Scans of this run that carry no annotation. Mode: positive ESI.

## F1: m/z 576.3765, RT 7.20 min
# Mass  I(rel)
497.4204  1.00
479.3956  0.95
496.4189  0.70
397.3476  0.56
293.1958  0.49
574.3508  0.49
179.1159  0.48
133.0877  0.45
293.2231  0.43
481.3272  0.41
480.3985  0.40
277.1440  0.39
401.2823  0.36
557.4060  0.36
167.1069  0.35
574.4066  0.35
181.1062  0.34
383.0678  0.34
177.1170  0.33
321.2379  0.33
335.2185  0.33
408.1971  0.33
424.9371  0.33
283.2736  0.32
504.4210  0.32
257.1931  0.31
261.1166  0.31
299.2415  0.31

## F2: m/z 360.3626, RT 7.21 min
# Mass  I(rel)
360.3598  1.00
163.0771  0.35
358.3648  0.25
318.1988  0.21
269.3071  0.20
138.1025  0.20
268.3039  0.17
294.0678  0.16
154.1146  0.16
352.1591  0.16
159.8556  0.15
342.3683  0.15
342.3020  0.13
306.2909  0.12
91.0550  0.10
253.0557  0.10
316.2549  0.10
295.2281  0.10
340.3665  0.09
234.2971  0.08
168.0952  0.07
263.0765  0.07
272.9372  0.04
114.9066  0.03

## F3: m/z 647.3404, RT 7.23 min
# Mass  I(rel)
647.3401  1.00
527.3915  0.09
528.3955  0.07
249.1746  0.06
612.4032  0.05
645.3987  0.05
487.4216  0.04
393.3807  0.04
249.9314  0.04
123.1139  0.04
133.0840  0.04
425.2238  0.04
645.4525  0.04
111.0420  0.04
124.0842  0.04
177.1111  0.04
173.0833  0.04
227.1528  0.04
631.3783  0.04
217.0537  0.04
353.2043  0.04
602.6411  0.04
147.1202  0.03
136.1238  0.03
461.7427  0.03
440.3264  0.03
475.7780  0.03
211.1345  0.03

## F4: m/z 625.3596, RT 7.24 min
# Mass  I(rel)
545.4019  1.00
546.4058  0.49
163.0755  0.35
547.4017  0.33
623.4192  0.23
369.1371  0.23
133.0909  0.17
247.8396  0.16
337.2196  0.15
404.2383  0.15
620.9023  0.15
553.3253  0.15
607.2499  0.15
334.1819  0.15
401.1905  0.14
123.1360  0.14
412.3000  0.14
427.1979  0.14
539.8981  0.14
623.3886  0.14
427.2760  0.14
175.1078  0.13
328.2773  0.13
588.4559  0.13
241.2029  0.13
591.4061  0.13
607.4208  0.13
213.2310  0.12

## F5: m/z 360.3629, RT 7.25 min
# Mass  I(rel)
360.3649  1.00
268.3035  0.36
133.0909  0.28
185.0521  0.22
330.7385  0.22
245.3049  0.18
269.3024  0.17
255.2203  0.17
201.1484  0.17
325.2947  0.17
163.0763  0.16
175.1131  0.16
105.0338  0.16
235.0798  0.16
279.0535  0.15
358.3603  0.15
91.0531  0.15
340.3505  0.15
344.2025  0.13
317.2456  0.13
270.1396  0.11
269.9861  0.11
333.1398  0.11
200.1712  0.09
269.2255  0.07
269.0625  0.05
269.9109  0.05

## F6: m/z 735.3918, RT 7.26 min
# Mass  I(rel)
735.3939  1.00
733.4703  0.16
615.4400  0.15
327.1367  0.11
635.4584  0.11
331.1689  0.10
173.1038  0.09
721.4810  0.09
157.1003  0.09
275.1915  0.08
616.7041  0.08
634.4792  0.08
730.4981  0.08
93.0692  0.08
288.1560  0.08
113.9645  0.07
216.1147  0.07
171.0697  0.07
598.4128  0.07
345.0846  0.07
481.3141  0.07
431.8578  0.07
616.4507  0.07
654.7638  0.07
127.0716  0.07
317.2102  0.07
285.2477  0.07
507.3810  0.07

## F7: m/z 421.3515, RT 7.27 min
# Mass  I(rel)
421.3502  1.00
89.0581  0.91
133.0861  0.64
239.1018  0.48
177.1075  0.45
151.0988  0.44
411.7391  0.44
239.1440  0.43
141.0547  0.43
211.0652  0.42
386.3039  0.41
303.8429  0.41
368.2229  0.39
385.2887  0.39
222.1412  0.39
388.2365  0.39
171.1398  0.37
217.1240  0.37
372.2661  0.37
383.1844  0.37
83.0879  0.36
240.1574  0.36
279.2300  0.36
196.1303  0.35
269.2581  0.35
111.0986  0.34
127.1522  0.34
135.1144  0.34

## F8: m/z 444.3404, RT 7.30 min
# Mass  I(rel)
444.3402  1.00
276.1224  0.58
257.0593  0.52
425.3062  0.52
180.2032  0.49
366.0140  0.49
194.0896  0.47
211.1549  0.47
348.7281  0.47
113.9243  0.45
291.0181  0.44
401.2546  0.44
426.3441  0.41
331.2450  0.40
365.3070  0.40
442.3565  0.40
191.1072  0.39
269.2974  0.39
387.2660  0.39
407.3359  0.39
167.0710  0.38
307.0953  0.36
407.3784  0.36
425.2078  0.36
425.3407  0.36
425.8229  0.34
410.2644  0.33
276.2678  0.33

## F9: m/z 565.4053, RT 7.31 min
# Mass  I(rel)
329.3049  1.00
318.6885  0.90
209.1175  0.89
496.5849  0.89
330.2472  0.84
481.7724  0.82
559.3699  0.82
275.2056  0.81
161.0997  0.80
390.2763  0.75
413.2293  0.75
135.1145  0.73
305.7416  0.72
97.1011  0.71
247.1643  0.71
423.2261  0.71
482.2700  0.71
529.3726  0.71
193.0855  0.70
271.1798  0.70
296.2059  0.70
341.2769  0.68
559.8777  0.68
281.1931  0.67
133.0864  0.66
188.1016  0.66
353.2196  0.66
440.2434  0.65

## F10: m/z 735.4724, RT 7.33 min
# Mass  I(rel)
735.4741  1.00
733.4572  0.41
140.0696  0.38
513.3589  0.38
185.1145  0.37
426.2498  0.37
733.3944  0.35
340.2567  0.34
169.0529  0.34
187.0969  0.34
108.0812  0.32
521.2579  0.32
246.0997  0.31
708.4767  0.31
163.1450  0.30
227.1279  0.30
103.0750  0.30
380.8108  0.30
419.3499  0.30
465.1670  0.30
569.3583  0.29
516.8104  0.29
520.3188  0.29
575.2601  0.29
299.1282  0.28
601.3541  0.28
675.4040  0.28
491.3538  0.28

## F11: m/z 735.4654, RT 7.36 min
# Mass  I(rel)
735.4675  1.00
733.4503  0.69
733.4860  0.50
733.4950  0.43
193.1296  0.43
108.0026  0.41
399.2657  0.38
229.1437  0.37
157.1252  0.36
732.9394  0.36
291.1841  0.36
633.3931  0.36
196.9804  0.34
245.1350  0.34
151.1135  0.33
333.2378  0.33
692.4451  0.33
732.4174  0.33
167.1018  0.33
421.3607  0.33
699.4673  0.32
119.0888  0.31
627.3737  0.30
463.1878  0.30
719.5063  0.30
165.1646  0.29
201.0976  0.29
479.2229  0.29

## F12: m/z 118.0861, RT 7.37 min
# Mass  I(rel)
118.0877  1.00
79.4111  0.23

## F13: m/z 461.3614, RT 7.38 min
# Mass  I(rel)
153.0924  1.00
201.1305  0.69
325.3235  0.63
90.0637  0.61
459.3379  0.54
309.1960  0.51
395.3391  0.51
283.2651  0.50
360.2710  0.49
415.3550  0.49
461.3673  0.49
285.2444  0.48
155.0935  0.47
353.2196  0.47
89.0572  0.46
113.1321  0.46
313.9895  0.46
433.3589  0.45
442.3857  0.45
259.1992  0.43
276.1257  0.43
401.3102  0.42
426.3522  0.42
459.3311  0.42
385.3045  0.41
183.1022  0.41
451.1719  0.41
260.2020  0.40

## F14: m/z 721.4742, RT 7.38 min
# Mass  I(rel)
719.4377  1.00
291.1978  0.69
705.4722  0.54
342.1882  0.52
563.3450  0.52
109.0983  0.50
125.0583  0.48
423.2056  0.48
465.3383  0.48
634.3594  0.48
127.1097  0.47
590.8701  0.47
399.1269  0.46
549.3953  0.46
277.1838  0.45
417.1827  0.45
719.6799  0.45
373.2010  0.44
667.4709  0.44
273.0621  0.44
359.7429  0.43
461.1965  0.43
227.1290  0.42
341.2401  0.42
343.1855  0.42
683.3990  0.42
688.4754  0.42
153.0897  0.41

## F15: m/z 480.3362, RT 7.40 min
# Mass  I(rel)
113.1286  1.00
478.2874  0.87
166.0916  0.80
478.7875  0.77
264.1932  0.76
373.7211  0.76
97.1265  0.75
95.0472  0.73
261.0297  0.73
99.0797  0.72
352.7486  0.71
210.1189  0.68
181.8157  0.67
333.1940  0.67
376.2888  0.67
403.1438  0.67
465.3806  0.67
122.0640  0.66
193.1930  0.66
245.1149  0.66
274.1864  0.66
227.1707  0.63
169.1225  0.60
463.3502  0.58
168.1105  0.57
349.7679  0.57
471.3350  0.56
477.3228  0.56

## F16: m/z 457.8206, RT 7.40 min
# Mass  I(rel)
449.3064  1.00
124.0863  0.87
89.0578  0.64
177.1108  0.64
351.2046  0.61
144.0846  0.51
133.0931  0.48
455.3376  0.46
340.7184  0.42
127.1499  0.41
201.1679  0.41
325.2873  0.41
267.2231  0.41
99.0777  0.40
125.0648  0.39
125.0915  0.39
271.2384  0.39
273.7981  0.39
243.1501  0.39
201.0862  0.38
437.3256  0.38
423.3687  0.37
80.0518  0.37
95.0841  0.37
449.8223  0.37
232.1324  0.36
294.2791  0.36
333.1831  0.36

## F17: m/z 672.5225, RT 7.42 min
# Mass  I(rel)
672.5222  1.00
133.0845  0.36
487.3293  0.27
263.2021  0.25
290.1874  0.25
276.2047  0.25
551.3768  0.25
652.4241  0.25
313.1919  0.24
178.1088  0.24
441.3864  0.23
669.4333  0.22
225.1169  0.22
269.2481  0.22
221.1366  0.21
161.1172  0.21
171.1021  0.21
635.4507  0.21
668.9399  0.21
263.1634  0.20
346.8444  0.20
99.0758  0.20
131.0848  0.20
434.3191  0.20
439.2673  0.20
304.0230  0.20
97.9845  0.19
180.0722  0.19

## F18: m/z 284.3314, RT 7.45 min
# Mass  I(rel)
284.3278  1.00
200.0165  0.18
207.2129  0.16
247.2548  0.15
116.0966  0.14
121.0974  0.13
150.1352  0.13
244.2350  0.11
176.0693  0.11
208.1239  0.11
129.0603  0.10
216.9220  0.10
278.1311  0.07
241.0795  0.05
268.2544  0.05
99.9643  0.04

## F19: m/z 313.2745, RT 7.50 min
# Mass  I(rel)
313.2708  1.00
239.1448  0.65
105.0378  0.63
165.1646  0.63
95.0860  0.59
235.2412  0.57
199.2103  0.56
149.0604  0.51
221.1171  0.51
93.0691  0.50
265.1440  0.47
139.1111  0.45
162.1028  0.45
261.9426  0.44
259.1573  0.42
278.1873  0.41
311.1353  0.34
231.2125  0.29
183.1800  0.24
149.1429  0.15
158.8116  0.14

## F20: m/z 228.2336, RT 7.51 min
# Mass  I(rel)
228.2318  1.00
105.0215  0.16
130.1216  0.15
84.0802  0.14
148.9609  0.12
216.0006  0.12
119.9755  0.11
187.9297  0.11
222.2242  0.11

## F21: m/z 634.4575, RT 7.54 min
# Mass  I(rel)
634.4562  1.00
335.1862  0.08
325.1978  0.05
260.7087  0.05
503.3231  0.05
243.1798  0.05
341.2325  0.05
117.0969  0.05
265.0891  0.04
627.8617  0.04
631.6082  0.04
569.4194  0.04
631.4175  0.04
161.1350  0.04
267.1614  0.04
333.9421  0.04
608.6882  0.04
391.6950  0.04
149.0968  0.04
157.0853  0.04
89.0628  0.04
170.1193  0.04
291.1603  0.04
590.5266  0.04
614.3935  0.04
625.3934  0.04
137.0578  0.04
309.1819  0.04

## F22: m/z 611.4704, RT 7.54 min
# Mass  I(rel)
611.4698  1.00
609.4019  0.98
163.1093  0.84
133.0849  0.80
177.1149  0.65
415.2522  0.62
549.7166  0.60
104.0277  0.52
146.0924  0.52
229.1105  0.50
305.1994  0.50
81.0671  0.48
147.1130  0.48
190.2095  0.48
305.1508  0.47
353.2044  0.47
562.4250  0.47
173.1404  0.46
171.0670  0.45
365.3295  0.45
99.1134  0.44
239.1480  0.44
323.2613  0.44
329.3081  0.44
89.0597  0.43
199.1459  0.43
274.1668  0.42
281.2362  0.42

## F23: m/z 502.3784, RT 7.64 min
# Mass  I(rel)
502.3788  1.00
227.1288  0.52
245.1389  0.51
131.0735  0.49
467.3385  0.49
468.3490  0.49
136.1215  0.47
346.8075  0.47
470.3732  0.47
247.1453  0.46
224.1129  0.45
500.4060  0.45
447.3162  0.44
110.0722  0.43
201.1426  0.43
353.2492  0.43
113.0960  0.43
383.2778  0.43
93.0673  0.40
500.3293  0.40
125.0582  0.39
141.0924  0.39
487.3251  0.39
354.3560  0.39
111.0798  0.38
291.2044  0.37
142.9427  0.35
147.1106  0.35

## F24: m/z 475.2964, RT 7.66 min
# Mass  I(rel)
251.0478  1.00
363.1732  0.94
307.1075  0.76
475.3012  0.68
419.2370  0.54
308.1100  0.17
252.0468  0.16
209.0512  0.14
285.2039  0.14
340.1720  0.14
364.1707  0.14
113.1383  0.12
216.0999  0.11
149.0580  0.11
307.1926  0.11
357.9388  0.10
427.0459  0.10
139.1112  0.10
163.1067  0.10
285.0797  0.10
267.2361  0.10
278.0414  0.10
97.1010  0.09
459.3536  0.09
454.3694  0.09
325.1177  0.09
326.1234  0.09
439.2258  0.08

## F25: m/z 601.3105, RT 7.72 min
# Mass  I(rel)
601.3106  1.00
427.3599  0.26
315.0970  0.25
527.2316  0.25
316.1010  0.14
443.1815  0.13
259.0329  0.13
428.3618  0.13
545.2427  0.12
499.2353  0.12
471.1746  0.11
599.4554  0.10
159.0178  0.10
179.0692  0.09
528.2446  0.07
89.0608  0.07
199.0924  0.07
303.3059  0.07
517.3340  0.07
259.1669  0.06
388.3068  0.06
506.2528  0.06
232.1354  0.06
348.2230  0.06
583.4510  0.06
255.1438  0.06
171.1034  0.06
180.9910  0.06

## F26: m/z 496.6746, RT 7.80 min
# Mass  I(rel)
177.1146  1.00
89.0597  0.95
191.1800  0.73
189.1662  0.61
333.1917  0.60
416.2693  0.54
285.8455  0.52
298.1590  0.51
298.6913  0.48
388.2951  0.48
319.7644  0.47
483.2872  0.46
395.8963  0.45
277.1537  0.44
241.1318  0.44
265.1408  0.44
320.1733  0.42
161.1400  0.41
166.0888  0.41
210.1200  0.41
287.1847  0.41
278.2204  0.40
135.0774  0.39
492.9761  0.39
460.4322  0.39
481.3488  0.39
310.1893  0.38
322.8717  0.38

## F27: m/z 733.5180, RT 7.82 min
# Mass  I(rel)
730.5629  1.00
731.5684  0.72
733.5172  0.68
177.1097  0.61
713.5448  0.43
725.5043  0.32
155.1045  0.28
133.0875  0.27
206.0755  0.27
388.7968  0.27
83.0861  0.27
299.2999  0.26
441.3658  0.26
113.1151  0.25
175.1104  0.25
89.0586  0.25
175.1467  0.24
558.3638  0.24
723.4442  0.24
694.4500  0.24
403.0123  0.24
696.4493  0.23
731.5102  0.23
234.1571  0.23
296.2639  0.23
498.8464  0.23
585.3353  0.23
725.0104  0.23

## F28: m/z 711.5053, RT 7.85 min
# Mass  I(rel)
711.4982  1.00
177.1193  0.86
709.4686  0.85
144.0691  0.75
708.8147  0.72
133.0888  0.69
244.9967  0.64
145.1018  0.63
372.2968  0.61
225.1230  0.60
533.4002  0.60
352.9280  0.59
382.1850  0.57
387.2931  0.57
115.0750  0.55
117.0883  0.55
173.1247  0.55
673.4426  0.55
261.1872  0.54
387.2256  0.54
531.3636  0.54
381.2722  0.53
153.0871  0.52
378.2312  0.52
319.2314  0.51
475.1451  0.51
676.3388  0.51
693.4392  0.51

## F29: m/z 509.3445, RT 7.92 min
# Mass  I(rel)
509.3457  1.00
133.0864  0.10
283.1773  0.10
507.3347  0.09
493.4060  0.08
239.1881  0.08
313.2748  0.08
93.0731  0.07
111.1217  0.07
284.1845  0.07
247.1705  0.07
127.1501  0.06
203.1736  0.06
145.0659  0.06
259.1704  0.06
151.1185  0.06
177.1292  0.06
387.0860  0.06
429.1275  0.05
163.1551  0.05
149.0727  0.05
255.2616  0.05
195.0699  0.05
315.2907  0.05
487.3737  0.05
89.0581  0.05
229.1167  0.05
329.2472  0.05

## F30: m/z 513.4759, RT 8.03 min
# Mass  I(rel)
507.4411  1.00
133.1079  0.84
513.4778  0.79
333.2452  0.62
505.4580  0.60
177.1435  0.58
505.9609  0.56
205.1019  0.48
232.1681  0.46
504.9630  0.45
507.9396  0.43
89.0757  0.41
490.0728  0.40
313.3635  0.38
319.8268  0.38
344.3108  0.38
495.4464  0.34
188.1372  0.34
276.2393  0.34
481.4340  0.34
357.3905  0.33
395.2927  0.33
221.1746  0.32
377.2338  0.32
393.3251  0.30
124.0967  0.29
298.2209  0.29
295.7403  0.29

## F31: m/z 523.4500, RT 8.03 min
# Mass  I(rel)
523.4521  1.00
521.4332  0.39
313.3236  0.14
211.1286  0.09
209.1160  0.09
493.9137  0.08
515.4311  0.07
218.1382  0.06
202.1345  0.06
265.1503  0.05
381.4011  0.05
210.1149  0.05
133.1208  0.05
154.1288  0.05
162.9394  0.05
520.4308  0.05
314.3254  0.05
521.5140  0.05
266.1556  0.05
511.9570  0.05
151.1054  0.05
121.1204  0.05
279.1614  0.05
479.4673  0.05
97.0434  0.04
119.1093  0.04
227.1321  0.04
245.2320  0.04

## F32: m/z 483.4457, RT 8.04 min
# Mass  I(rel)
133.1093  1.00
155.1261  0.97
221.1757  0.96
102.0849  0.76
85.1147  0.64
362.2857  0.63
166.1194  0.56
177.1426  0.49
232.1694  0.48
370.8056  0.48
89.0765  0.45
265.7114  0.41
171.1337  0.41
121.1226  0.36
312.3616  0.34
164.1318  0.34
481.4370  0.33
371.2915  0.33
210.1570  0.29
243.1961  0.29
265.7374  0.29
175.1313  0.29
472.3839  0.28
269.3307  0.28
97.1171  0.27
463.3259  0.27
146.1152  0.26
370.8740  0.26

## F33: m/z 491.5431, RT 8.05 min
# Mass  I(rel)
133.1293  1.00
485.5125  0.83
362.3493  0.78
177.1732  0.71
251.7468  0.66
483.0225  0.64
373.3500  0.60
254.2336  0.60
134.1321  0.55
373.8434  0.54
491.5495  0.54
109.1048  0.45
199.1995  0.43
146.1453  0.41
189.2043  0.41
89.0901  0.38
483.5230  0.38
480.3248  0.38
111.1098  0.37
206.1438  0.37
232.2097  0.37
463.3478  0.37
486.5025  0.37
373.6966  0.36
161.1821  0.35
377.3608  0.35
379.8717  0.35
124.1381  0.35

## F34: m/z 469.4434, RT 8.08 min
# Mass  I(rel)
199.2028  1.00
467.3708  0.99
348.7994  0.86
243.2002  0.84
209.1783  0.82
155.1202  0.81
327.2651  0.80
460.9307  0.78
313.3295  0.77
422.4855  0.77
461.9140  0.77
210.1454  0.75
117.1108  0.73
205.0308  0.73
340.2713  0.73
451.4018  0.73
175.1513  0.71
217.2378  0.71
467.4446  0.70
271.2789  0.67
351.2575  0.67
401.3636  0.67
441.3944  0.66
463.9144  0.66
242.9677  0.65
270.3236  0.65
133.1076  0.63
303.9441  0.63

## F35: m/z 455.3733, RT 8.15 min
# Mass  I(rel)
455.3712  1.00
226.0249  0.66
329.1536  0.61
137.1371  0.59
316.1739  0.56
123.1141  0.54
139.1137  0.53
169.0814  0.53
175.1159  0.51
91.0532  0.50
235.1776  0.49
263.2026  0.49
130.1535  0.48
312.0131  0.48
151.1479  0.46
215.1807  0.46
212.1354  0.41
349.1851  0.41
220.9727  0.41
435.3271  0.41
342.1185  0.40
218.1625  0.39
311.2936  0.39
345.1994  0.39
184.1124  0.38
204.1483  0.37
240.1145  0.37
132.0862  0.35

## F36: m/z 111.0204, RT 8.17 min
# Mass  I(rel)
108.5178  1.00
99.5177  0.16
100.6773  0.10

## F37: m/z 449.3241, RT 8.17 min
# Mass  I(rel)
449.3243  1.00
398.2698  0.26
335.9691  0.25
447.3337  0.25
108.0895  0.24
247.2426  0.23
107.0483  0.22
111.0820  0.22
113.1343  0.21
165.1649  0.20
250.1802  0.20
401.1633  0.19
179.0151  0.18
407.3546  0.18
314.8640  0.18
433.3628  0.18
278.9011  0.17
384.3455  0.17
429.3379  0.17
117.0928  0.16
393.3459  0.16
413.3791  0.15
387.3484  0.15
381.2185  0.14
233.2366  0.14
280.2573  0.12
338.2723  0.04

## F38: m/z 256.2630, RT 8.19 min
# Mass  I(rel)
256.2643  1.00
213.0598  0.12
97.0971  0.11
146.9780  0.11
88.0824  0.10
163.0738  0.09
83.0842  0.07
112.1109  0.07
90.9791  0.07
233.8925  0.06
248.7355  0.06
251.9027  0.05
230.8712  0.05
236.9397  0.05
242.1764  0.05
162.1004  0.02
248.0212  0.01

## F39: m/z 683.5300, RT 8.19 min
# Mass  I(rel)
168.0374  1.00
167.1069  0.77
313.3112  0.60
221.1380  0.43
683.5293  0.43
389.3184  0.39
439.3968  0.39
199.1346  0.37
179.1364  0.37
383.1961  0.36
681.4762  0.36
620.4369  0.36
160.1095  0.35
206.0734  0.35
293.0800  0.35
339.1646  0.35
407.2096  0.35
471.3093  0.35
310.3330  0.35
111.1196  0.34
245.1368  0.34
283.1674  0.34
681.4555  0.34
321.1168  0.33
349.2701  0.33
503.3677  0.32
393.2337  0.32
471.3525  0.32

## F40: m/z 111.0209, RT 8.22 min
# Mass  I(rel)
109.5165  1.00
108.5185  0.55
99.5134  0.53

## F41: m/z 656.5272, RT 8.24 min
# Mass  I(rel)
387.1990  1.00
239.1440  0.87
625.4227  0.69
654.4468  0.68
483.3956  0.61
138.0978  0.59
656.5283  0.55
653.4659  0.54
385.1854  0.53
605.4392  0.52
174.1437  0.50
213.1181  0.50
133.0806  0.50
189.0952  0.50
621.6754  0.50
211.0959  0.46
153.0945  0.45
373.1949  0.45
279.1664  0.44
503.3276  0.44
245.1337  0.43
283.2635  0.43
97.1010  0.41
139.1089  0.41
257.2440  0.41
467.3730  0.41
131.0667  0.41
331.2231  0.41

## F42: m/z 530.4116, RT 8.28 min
# Mass  I(rel)
530.4097  1.00
528.2390  0.14
245.1333  0.12
189.1611  0.11
275.2466  0.11
299.0939  0.11
253.1458  0.11
228.1279  0.11
90.9754  0.10
161.0948  0.10
125.1006  0.10
227.1141  0.10
143.0855  0.10
227.1332  0.09
487.3389  0.09
359.2041  0.09
105.0706  0.09
141.0690  0.09
328.2921  0.09
425.3310  0.09
221.1249  0.09
183.0996  0.08
301.9024  0.08
313.2732  0.08
522.3796  0.08
249.1184  0.08
247.1300  0.08
513.4175  0.08

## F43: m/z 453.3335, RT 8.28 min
# Mass  I(rel)
453.3349  1.00
451.3638  0.19
177.1726  0.14
391.3499  0.11
121.1028  0.10
155.1065  0.10
123.1156  0.09
163.1476  0.09
427.3669  0.09
151.1088  0.09
206.2013  0.09
395.2128  0.09
183.0081  0.09
189.1626  0.09
203.1746  0.09
95.0820  0.08
201.1704  0.08
205.2034  0.08
338.6964  0.08
121.0603  0.08
167.0248  0.08
109.0610  0.08
434.3654  0.08
149.1358  0.07
435.3520  0.07
133.1025  0.07
345.1661  0.07
175.1474  0.07

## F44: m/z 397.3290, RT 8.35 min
# Mass  I(rel)
397.3293  1.00
368.2119  0.14
395.3685  0.12
170.9919  0.12
382.4070  0.11
256.8746  0.10
379.3188  0.10
212.8773  0.09
284.3354  0.09
334.8258  0.09
258.2784  0.08
367.1675  0.08
194.0592  0.07
247.1644  0.07
393.1999  0.07
367.1941  0.06
220.9224  0.05
292.0500  0.05
352.3908  0.05
345.3176  0.04
293.2029  0.04
394.7822  0.04
325.1014  0.03
345.2068  0.02

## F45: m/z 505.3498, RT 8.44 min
# Mass  I(rel)
505.3495  1.00
503.2787  0.15
503.3757  0.13
466.3723  0.13
370.7145  0.13
458.9706  0.13
193.1205  0.13
467.3723  0.12
250.1328  0.11
502.3738  0.11
189.1199  0.11
435.7957  0.11
188.1125  0.11
137.1091  0.11
314.2784  0.11
499.6551  0.11
313.2466  0.10
165.0906  0.10
379.3147  0.10
468.3363  0.10
481.2881  0.09
358.0067  0.09
491.4064  0.09
219.0294  0.08
232.1629  0.08
347.3003  0.08
173.0986  0.08
131.0781  0.08

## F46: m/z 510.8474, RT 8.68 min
# Mass  I(rel)
500.3835  1.00
479.3705  0.85
304.8242  0.73
144.0690  0.72
499.3466  0.71
133.0864  0.67
493.4086  0.66
373.7133  0.59
200.0360  0.58
350.9139  0.58
145.1065  0.57
147.0768  0.57
499.8526  0.57
193.1171  0.56
236.1048  0.56
239.2032  0.56
265.1764  0.56
381.3314  0.56
321.1842  0.55
276.1485  0.52
382.3169  0.52
223.0843  0.50
89.0589  0.49
374.2131  0.49
509.3285  0.49
227.1500  0.48
510.8449  0.48
283.2365  0.47

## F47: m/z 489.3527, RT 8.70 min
# Mass  I(rel)
489.3481  1.00
90.0638  0.55
361.1939  0.50
233.1137  0.47
457.2816  0.46
305.1407  0.45
86.1048  0.42
226.9045  0.41
217.1301  0.40
246.8051  0.40
161.1342  0.39
345.1034  0.39
418.2678  0.39
129.0582  0.38
362.2019  0.38
487.8305  0.38
487.5144  0.37
358.2854  0.36
430.8095  0.36
455.3749  0.34
474.3227  0.33
354.8169  0.32
443.3565  0.32
213.1529  0.32
249.0776  0.32
183.7996  0.30
487.2730  0.30
213.7948  0.29

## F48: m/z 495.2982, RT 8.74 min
# Mass  I(rel)
495.2993  1.00
475.3746  0.13
158.9619  0.12
109.1023  0.11
93.0691  0.10
411.1703  0.09
492.3691  0.09
127.1118  0.09
479.5446  0.09
493.3853  0.09
329.3730  0.09
456.2739  0.09
167.1068  0.09
209.1143  0.08
151.0963  0.08
236.1293  0.08
242.7830  0.08
343.3177  0.08
347.2073  0.08
285.2844  0.08
402.3219  0.08
163.1498  0.07
242.9038  0.07
363.2083  0.07
449.3870  0.07
339.2742  0.07
225.1497  0.07
179.0679  0.07

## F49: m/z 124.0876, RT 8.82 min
# Mass  I(rel)
124.0866  1.00
123.0884  0.16
123.1206  0.16
124.0355  0.13
123.9581  0.08

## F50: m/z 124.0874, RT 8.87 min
# Mass  I(rel)
124.0873  1.00
123.0913  0.08
124.0400  0.07
123.9625  0.06

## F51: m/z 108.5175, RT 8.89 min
# Mass  I(rel)
108.5197  1.00
108.1431  0.34

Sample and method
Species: Homo sapiens
MS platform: maXis
Extract: ethanol-water (1:1)
Material: skin swab
Clinical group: healthy
Method: C18 reverse phase, ESI positive, maXis
Title: Metabolites of psoriasis vs healthy skin Pilot study
